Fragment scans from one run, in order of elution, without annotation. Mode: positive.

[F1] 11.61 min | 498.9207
25-100% at m/z 158.964, 226.951.
0-25% at m/z 90.975, 159.011, 159.969, 161.018, 161.091, 194.085, 226.236, 228.935, 228.956, 229.004, 268.859, 276.927, 294.935, 315.053, 362.231, 365.120, 369.158, 424.225, 457.064, 494.856, 495.069, 495.574, 496.577, 496.810, 497.297, 497.356, 497.392.

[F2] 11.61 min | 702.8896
25-100% at m/z 226.951, 362.926.
0-25% at m/z 158.963, 200.948, 227.953, 228.951, 229.107, 265.950, 271.096, 294.943, 296.993, 321.237, 336.927, 363.944, 366.703, 386.847, 388.238, 429.220, 430.914, 437.194, 453.878, 461.414, 472.907, 475.373, 476.889, 494.577, 498.892, 527.003, 556.817, 557.521, 567.173, 567.343, 640.625, 667.817, 684.829, 700.610.

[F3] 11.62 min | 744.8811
25-100% at m/z 226.953, 265.960, 336.925, 404.913, 472.903, 540.888, 607.464.
0-25% at m/z 90.976, 150.127, 200.950, 227.949, 294.943, 338.955, 369.892, 378.926, 379.899, 400.301, 404.870, 446.905, 447.899, 458.380, 474.944, 481.347, 499.315, 500.918, 541.908, 608.474, 608.538, 608.877, 609.466, 610.479, 610.916, 628.533, 676.050, 677.526, 742.637.

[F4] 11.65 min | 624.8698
25-100% at m/z 158.963, 200.954, 216.922, 226.950.
0-25% at m/z 135.007, 145.959, 148.936, 150.126, 159.961, 211.131, 218.921, 258.908, 265.958, 276.873, 282.892, 282.975, 294.931, 311.297, 336.917, 351.079, 352.893, 355.286, 358.358, 385.265, 394.899, 406.953, 414.844, 425.248, 434.981, 474.924, 486.223, 489.185, 564.845, 622.011, 622.478, 623.357.

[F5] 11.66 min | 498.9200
25-100% at m/z 158.963, 226.952.
0-25% at m/z 90.974, 129.986, 159.964, 162.951, 197.083, 219.086, 227.952, 228.954, 230.930, 232.921, 245.123, 275.059, 290.153, 294.932, 295.928, 297.110, 331.125, 343.117, 350.153, 353.184, 362.175, 365.154, 381.990, 382.920, 411.190, 423.185, 433.292, 466.241, 478.429, 494.056, 495.568, 496.577, 497.304, 497.388.

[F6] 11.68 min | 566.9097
25-100% at m/z 158.965, 226.953.
0-25% at m/z 90.974, 115.052, 159.969, 162.051, 162.807, 207.136, 226.987, 227.086, 227.951, 228.961, 229.075, 229.938, 230.934, 232.898, 252.100, 265.958, 267.164, 292.935, 294.940, 298.922, 302.983, 319.230, 353.114, 362.920, 363.925, 366.889, 383.202, 387.194, 414.306, 429.301, 447.877, 527.326, 564.352, 565.273.

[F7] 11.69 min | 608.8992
25-100% at m/z 200.954.
0-25% at m/z 90.974, 128.950, 135.004, 151.149, 158.964, 193.084, 202.966, 216.918, 217.121, 226.955, 243.939, 263.107, 268.966, 270.990, 295.115, 299.125, 311.937, 336.929, 339.039, 363.163, 378.921, 385.180, 401.301, 402.310, 404.911, 406.994, 413.342, 441.328, 472.136, 505.130, 518.484, 542.469, 589.459, 606.391, 606.448.

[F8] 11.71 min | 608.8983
25-100% at m/z 200.952.
0-25% at m/z 129.988, 135.017, 158.965, 163.077, 201.957, 203.058, 216.919, 226.952, 230.129, 252.965, 262.079, 268.063, 268.951, 270.975, 298.026, 301.213, 311.934, 325.150, 336.927, 337.027, 337.938, 378.907, 400.333, 423.250, 442.172, 448.809, 449.403, 491.929, 519.219, 523.126, 538.403, 542.469, 543.313, 561.437, 602.846.

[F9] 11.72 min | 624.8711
25-100% at m/z 226.952.
0-25% at m/z 158.962, 200.951, 216.926, 218.917, 221.108, 227.962, 263.127, 273.151, 284.905, 285.060, 286.958, 294.937, 303.195, 326.336, 327.181, 336.940, 336.973, 349.225, 354.905, 362.928, 366.890, 379.922, 404.930, 420.891, 434.957, 477.823, 490.275, 557.417, 563.302, 609.574, 621.860, 622.431, 622.649, 623.310, 623.349.

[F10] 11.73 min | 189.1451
25-100% at m/z 134.096, 135.101, 149.119, 160.115.
0-25% at m/z 106.903, 107.086, 118.055, 118.969, 119.071, 121.101, 128.065, 130.061, 131.069, 132.080, 133.086, 134.172, 135.851, 136.029, 144.081, 148.112, 150.125, 151.141, 151.910, 157.075, 158.097, 159.097, 171.099, 172.107, 173.104, 174.116, 175.118, 175.152.

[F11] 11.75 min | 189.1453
25-100% at m/z 134.097, 149.122, 174.127.
0-25% at m/z 101.963, 106.905, 117.073, 119.063, 121.085, 128.965, 132.080, 133.090, 135.099, 144.079, 145.089, 146.094, 147.086, 148.109, 149.147, 149.984, 150.122, 156.082, 158.093, 160.119, 172.116, 173.108, 175.139.

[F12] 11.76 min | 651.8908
25-100% at m/z 226.953.
0-25% at m/z 149.055, 158.966, 191.067, 200.951, 203.068, 216.924, 227.013, 227.950, 228.961, 229.015, 240.902, 242.920, 243.941, 244.981, 265.961, 289.176, 295.108, 303.988, 309.019, 310.066, 311.128, 315.196, 329.015, 371.270, 393.290, 404.920, 417.316, 420.881, 453.317, 469.924, 492.864, 513.389, 646.030, 649.449, 650.368.

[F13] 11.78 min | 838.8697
25-100% at m/z 226.953, 294.939, 362.925, 430.917, 498.909.
0-25% at m/z 135.005, 158.965, 249.159, 252.969, 277.173, 297.080, 306.975, 354.940, 361.354, 363.933, 364.953, 378.912, 404.919, 411.191, 431.919, 432.998, 437.171, 499.886, 505.132, 511.855, 537.389, 566.882, 568.844, 601.544, 614.825, 634.872, 640.831, 702.858, 709.813, 777.838, 780.833.

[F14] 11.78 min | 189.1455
25-100% at m/z 134.096, 149.118.
0-25% at m/z 104.050, 107.092, 118.072, 119.073, 122.966, 128.960, 132.080, 134.174, 135.100, 136.097, 147.100, 148.118, 149.154, 150.130, 151.080, 159.092, 160.118, 160.136, 161.107, 171.070, 173.109, 174.124, 174.174, 187.126.

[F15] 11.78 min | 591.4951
25-100% at m/z 190.918, 192.923, 200.949, 205.945, 216.918, 226.946, 243.944, 249.100, 250.159, 260.953, 352.205, 379.916, 386.191, 476.907, 487.395, 549.404, 589.409, 589.475.
0-25% at m/z 180.893, 240.059, 308.172, 324.886, 345.233, 363.153, 385.186, 456.878, 521.431, 527.264, 545.075, 570.539, 588.355.

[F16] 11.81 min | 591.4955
25-100% at m/z 158.967, 177.093, 186.995, 192.132, 216.925, 218.917, 226.946, 227.150, 241.067, 250.870, 268.073, 270.978, 311.253, 311.938, 318.158, 320.955, 352.843, 367.073, 386.862, 389.148, 393.301, 407.140, 423.213, 428.202, 430.929, 439.878, 441.315, 453.213, 515.448, 530.531, 555.380, 588.571, 588.865, 589.380, 589.465.
0-25% at m/z 455.138.

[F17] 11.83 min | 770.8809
25-100% at m/z 226.951, 362.923.
0-25% at m/z 93.054, 158.964, 198.981, 200.948, 216.922, 227.240, 227.961, 228.951, 255.083, 264.854, 271.115, 280.892, 294.937, 295.092, 331.167, 336.927, 364.944, 366.889, 367.900, 383.059, 404.897, 404.925, 430.821, 430.912, 431.911, 472.919, 480.860, 489.442, 498.899, 499.915, 514.928, 546.825, 566.939, 632.010.

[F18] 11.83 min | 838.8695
25-100% at m/z 226.950, 294.938, 362.927, 430.911, 498.904.
0-25% at m/z 107.971, 158.965, 159.969, 227.954, 242.924, 277.168, 279.110, 312.201, 329.120, 330.914, 364.919, 378.906, 397.126, 401.939, 406.902, 431.895, 431.923, 488.892, 495.573, 497.138, 540.885, 558.851, 566.816, 566.889, 634.895, 641.835, 642.812, 677.473, 719.883, 771.503, 773.489.

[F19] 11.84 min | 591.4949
25-100% at m/z 158.962, 162.942, 165.014, 173.082, 181.924, 216.923, 230.935, 231.925, 243.952, 249.152, 251.956, 293.167, 316.881, 342.832, 348.883, 352.887, 353.160, 366.905, 367.213, 390.106, 394.299, 406.846, 412.934, 438.134, 453.327, 455.214, 464.273, 527.417, 530.241, 542.455, 545.458, 588.536, 589.362, 589.406, 589.459, 589.565.

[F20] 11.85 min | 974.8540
25-100% at m/z 158.965, 226.950, 362.930, 430.916, 498.899, 566.875, 567.890, 702.857.
0-25% at m/z 195.068, 216.917, 242.922, 256.083, 265.973, 294.945, 341.144, 364.930, 404.917, 431.927, 432.919, 497.952, 503.880, 550.860, 557.292, 616.805, 634.886, 635.906, 692.863, 757.491, 830.824, 835.795, 838.880, 842.787, 845.788, 865.218, 896.826, 959.782.

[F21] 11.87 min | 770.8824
25-100% at m/z 226.953, 362.928.
0-25% at m/z 158.965, 219.098, 227.951, 228.951, 247.091, 265.954, 270.979, 288.218, 294.945, 295.956, 296.995, 309.197, 323.178, 361.260, 363.933, 366.991, 400.865, 412.108, 430.917, 431.001, 431.908, 431.939, 433.111, 467.244, 498.909, 499.175, 501.111, 566.880, 603.099, 611.032, 636.449, 663.840, 702.933, 708.734.

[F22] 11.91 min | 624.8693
25-100% at m/z 200.951, 226.949.
0-25% at m/z 90.976, 158.961, 199.072, 216.923, 218.103, 218.200, 218.923, 220.921, 223.209, 227.957, 228.957, 235.129, 269.954, 273.073, 282.958, 286.959, 294.942, 298.024, 310.864, 336.918, 337.160, 340.354, 341.188, 354.890, 368.899, 403.319, 404.915, 420.913, 422.883, 482.893, 566.307, 570.863, 621.411, 622.463.

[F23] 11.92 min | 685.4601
25-100% at m/z 158.964, 200.954, 216.922, 226.951, 278.978, 352.899, 362.923, 509.861, 596.832.
0-25% at m/z 161.096, 218.921, 243.943, 261.104, 265.963, 266.980, 270.978, 289.208, 294.942, 295.148, 298.917, 336.945, 353.917, 416.051, 430.929, 447.912, 464.866, 465.223, 552.145, 566.903, 577.533, 606.890, 666.881, 682.638, 683.403, 683.444, 683.598.

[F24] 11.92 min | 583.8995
25-100% at m/z 107.967, 158.966, 226.953, 243.944.
0-25% at m/z 173.033, 174.938, 175.953, 200.955, 209.066, 240.965, 242.927, 255.205, 265.963, 276.944, 294.936, 327.092, 367.210, 380.955, 381.301, 397.194, 424.873, 448.341, 463.863, 514.437, 519.260, 581.351, 582.297.

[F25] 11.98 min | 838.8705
25-100% at m/z 173.077, 226.953, 294.938, 362.926, 430.913, 498.896.
0-25% at m/z 158.967, 174.082, 175.057, 175.082, 175.121, 227.972, 242.937, 265.969, 296.945, 311.927, 352.899, 363.935, 431.920, 432.924, 435.136, 447.907, 499.902, 566.888, 567.889, 573.870, 582.901, 584.888, 590.324, 634.894, 659.562, 685.421, 696.817, 703.410, 752.742, 759.962.

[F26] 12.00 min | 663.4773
25-100% at m/z 226.953, 495.266, 496.265, 551.328, 552.325, 607.392, 608.387.
0-25% at m/z 158.961, 200.950, 216.919, 228.956, 265.961, 307.109, 321.875, 326.897, 336.924, 349.185, 354.894, 361.311, 389.254, 439.199, 440.199, 495.183, 495.418, 497.278, 502.856, 549.374, 553.324, 553.370, 555.160, 558.024, 607.477, 609.403, 625.737, 626.862, 661.515.

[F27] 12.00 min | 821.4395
25-100% at m/z 685.434, 686.434.
0-25% at m/z 157.102, 158.154, 158.964, 161.101, 162.113, 164.146, 336.937, 362.924, 404.918, 420.891, 430.932, 434.891, 472.907, 498.892, 514.906, 530.462, 534.834, 535.124, 547.845, 597.789, 608.861, 638.863, 670.818, 684.333, 685.271, 685.362, 685.557, 686.106, 686.535, 687.445, 688.429, 689.460, 703.489, 719.835.

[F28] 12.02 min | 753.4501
25-100% at m/z 685.439, 686.437.
0-25% at m/z 129.993, 174.933, 200.951, 213.012, 226.952, 336.911, 348.991, 412.853, 420.884, 422.894, 425.230, 430.920, 459.884, 468.925, 478.846, 483.128, 530.861, 547.846, 598.858, 600.088, 606.855, 658.831, 681.598, 685.302, 685.563, 687.446, 692.867, 705.470, 709.384, 710.373, 711.376, 712.371, 728.458, 750.516.

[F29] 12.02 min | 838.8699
25-100% at m/z 158.966, 173.078, 175.123, 226.951, 294.935, 362.925, 430.914, 498.898, 685.449.
0-25% at m/z 174.082, 174.128, 174.938, 178.154, 200.974, 227.960, 256.159, 265.956, 336.929, 346.972, 363.922, 364.933, 366.375, 381.293, 404.914, 410.862, 431.917, 453.018, 475.937, 499.887, 540.936, 564.252, 566.886, 626.818, 687.442, 689.440, 694.885.

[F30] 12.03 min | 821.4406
25-100% at m/z 685.436, 686.436.
0-25% at m/z 112.953, 127.075, 157.083, 158.102, 158.961, 161.112, 162.128, 193.085, 218.923, 226.949, 263.130, 287.052, 294.931, 336.925, 338.948, 420.872, 430.894, 448.931, 481.109, 482.043, 498.898, 548.069, 549.841, 569.449, 570.872, 600.835, 614.818, 620.823, 651.856, 676.862, 685.901, 686.520, 687.442, 692.848.

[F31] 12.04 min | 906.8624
25-100% at m/z 158.963, 294.935, 362.922, 430.907, 498.899, 566.894.
0-25% at m/z 226.947, 227.942, 240.202, 241.203, 243.947, 245.106, 251.807, 268.963, 311.994, 357.169, 361.962, 362.682, 394.062, 401.931, 431.903, 432.909, 432.955, 472.907, 477.257, 501.986, 567.909, 569.164, 635.928, 640.839, 651.866, 652.842, 662.539, 685.433, 702.844, 702.894.

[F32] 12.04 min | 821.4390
25-100% at m/z 685.426, 686.441.
0-25% at m/z 161.015, 200.948, 216.919, 226.948, 286.954, 294.924, 294.943, 304.892, 312.905, 326.889, 336.921, 362.933, 412.922, 430.907, 431.904, 440.244, 447.902, 488.356, 510.251, 515.859, 540.917, 546.835, 600.844, 634.886, 668.803, 677.872, 684.062, 686.706, 689.972, 712.783, 741.649, 818.636, 819.622, 819.730.

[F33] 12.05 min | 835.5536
25-100% at m/z 173.077, 226.950, 362.923, 430.913, 498.904.
0-25% at m/z 158.961, 159.971, 171.059, 174.076, 190.923, 200.949, 201.126, 227.956, 229.079, 282.943, 294.939, 363.945, 398.031, 420.870, 427.852, 466.330, 542.933, 556.877, 558.832, 567.892, 570.856, 574.838, 624.872, 687.100, 688.410, 754.774, 766.476, 770.852, 777.796, 790.743, 795.574.

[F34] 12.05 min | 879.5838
25-100% at m/z 217.105, 226.951, 336.925, 404.910.
0-25% at m/z 158.966, 177.135, 200.950, 213.117, 214.100, 215.056, 215.124, 216.919, 218.105, 219.102, 227.966, 268.947, 282.980, 294.945, 337.938, 362.937, 430.916, 472.907, 473.920, 498.874, 514.906, 531.860, 540.880, 686.370, 702.845, 706.881, 727.389, 749.818, 777.824, 823.683, 857.844, 875.679.

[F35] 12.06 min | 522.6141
25-100% at m/z 128.949, 158.963, 163.943, 177.011, 183.970, 189.042, 200.946, 205.037, 216.935, 218.261, 242.287, 252.873, 298.927, 299.878, 303.161, 303.216, 315.177, 321.169, 322.090, 324.900, 339.994, 340.894, 362.929, 369.189, 374.307, 375.221, 385.240, 391.279, 399.053, 431.256, 451.300, 464.499, 493.304, 506.528, 518.449, 520.549.

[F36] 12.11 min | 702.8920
25-100% at m/z 226.951.
0-25% at m/z 119.010, 158.963, 159.961, 200.946, 227.264, 227.873, 227.953, 228.222, 228.959, 255.087, 294.937, 295.951, 339.283, 347.662, 354.898, 355.081, 362.926, 363.956, 364.929, 365.017, 379.938, 430.906, 434.729, 498.896, 502.879, 547.217, 556.356, 565.141, 566.883, 567.466, 615.430, 637.285, 660.830, 700.415, 701.116.

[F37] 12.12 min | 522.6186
25-100% at m/z 50.987, 129.988, 158.958, 184.886, 187.063, 191.072, 216.922, 241.049, 273.190, 319.153, 321.040, 367.927, 385.165, 407.208, 421.185, 429.084, 435.273, 455.291, 477.232, 481.262, 491.435, 517.515, 518.199.

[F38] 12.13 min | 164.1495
25-100% at m/z 134.096, 135.104.
0-25% at m/z 93.066, 94.075, 95.072, 102.090, 104.052, 105.071, 105.136, 106.066, 106.081, 107.071, 108.076, 118.065, 120.080, 121.083, 121.869, 122.080, 122.103, 132.080, 133.093, 134.073, 136.106, 136.157, 137.106, 145.084, 147.103, 148.035, 148.111, 149.118, 150.124, 162.126.

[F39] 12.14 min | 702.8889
25-100% at m/z 226.952.
0-25% at m/z 158.964, 159.967, 162.933, 210.225, 216.925, 227.949, 244.930, 270.979, 294.935, 336.923, 343.220, 362.928, 363.933, 368.895, 369.009, 371.169, 377.155, 423.882, 424.370, 430.911, 431.918, 434.905, 479.884, 492.355, 498.903, 507.331, 544.865, 573.872, 594.817, 616.528, 633.103, 633.529, 641.594, 653.623, 701.381.

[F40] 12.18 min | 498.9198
25-100% at m/z 158.963, 226.953.
0-25% at m/z 54.077, 90.976, 139.073, 144.933, 159.843, 159.968, 160.967, 216.150, 227.195, 227.958, 243.937, 247.193, 249.910, 294.944, 295.935, 321.166, 413.283, 415.158, 431.355, 438.227, 469.034, 470.220, 496.568, 497.374.

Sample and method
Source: Acropora yongei
Mass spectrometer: maXis
Method: C18 UPLC, positive ESI, maXis Q-TOF
Extract: 70% methanol
Material: coral tissue extract
Data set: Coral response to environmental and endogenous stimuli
